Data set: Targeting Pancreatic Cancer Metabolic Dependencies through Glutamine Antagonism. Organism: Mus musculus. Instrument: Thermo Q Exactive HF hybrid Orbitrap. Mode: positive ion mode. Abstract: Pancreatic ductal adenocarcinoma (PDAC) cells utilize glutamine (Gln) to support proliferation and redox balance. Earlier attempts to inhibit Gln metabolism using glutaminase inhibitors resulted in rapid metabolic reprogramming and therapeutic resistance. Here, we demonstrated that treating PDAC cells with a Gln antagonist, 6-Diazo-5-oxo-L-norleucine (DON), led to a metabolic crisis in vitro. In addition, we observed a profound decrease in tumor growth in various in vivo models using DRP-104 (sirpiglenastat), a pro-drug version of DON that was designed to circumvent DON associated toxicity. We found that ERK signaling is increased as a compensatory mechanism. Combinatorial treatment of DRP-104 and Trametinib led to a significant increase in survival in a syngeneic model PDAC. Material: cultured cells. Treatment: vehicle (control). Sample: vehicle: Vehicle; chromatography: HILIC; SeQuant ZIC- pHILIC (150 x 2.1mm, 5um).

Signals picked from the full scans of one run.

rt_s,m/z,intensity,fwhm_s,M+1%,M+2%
8,121.919,6.5e4,6,-,-
8,121.897,6.4e4,8,-,-
8,78.040,4.6e4,11,-,-
9,80.050,2.4e5,8,-,-
9,86.061,2.0e5,11,-,-
9,99.056,1.6e5,10,-,-
9,182.190,1.4e5,7,-,-
9,369.224,1.2e5,5,-,-
9,149.071,9.6e4,5,-,-
9,89.072,9.3e4,8,-,-
9,268.104,9.0e4,8,-,-
9,131.118,8.3e4,11,-,-
9,149.060,7.9e4,7,-,-
9,117.102,7.7e4,20,-,-
9,156.139,7.6e4,7,-,-
9,174.128,7.6e4,7,-,-
9,122.085,6.8e4,8,-,-
9,298.222,6.8e4,7,-,-
9,143.082,6.2e4,77,-,-
9,121.938,5.7e4,26,-,-
9,78.016,5.3e4,6,-,-
9,180.138,4.9e4,8,-,-
9,256.263,4.8e4,8,-,-
9,78.039,4.7e4,10,-,-
9,121.895,4.2e4,12,-,-
9,141.066,4.0e4,7,-,-
9,121.918,3.9e4,12,-,-
9,232.169,3.8e4,7,-,-
9,487.676,3.6e4,11,-,-
11,347.242,2.4e5,7,-,-
11,225.196,2.4e5,7,-,-
11,364.268,2.3e5,7,-,-
11,158.154,1.9e5,14,-,-
11,279.093,1.8e5,7,19,-
11,126.078,1.6e5,7,-,-
11,180.102,1.4e5,7,-,-
11,159.113,1.3e5,12,-,-
11,175.133,1.3e5,7,-,-
11,213.159,1.3e5,11,-,-
11,155.070,1.1e5,10,-,-
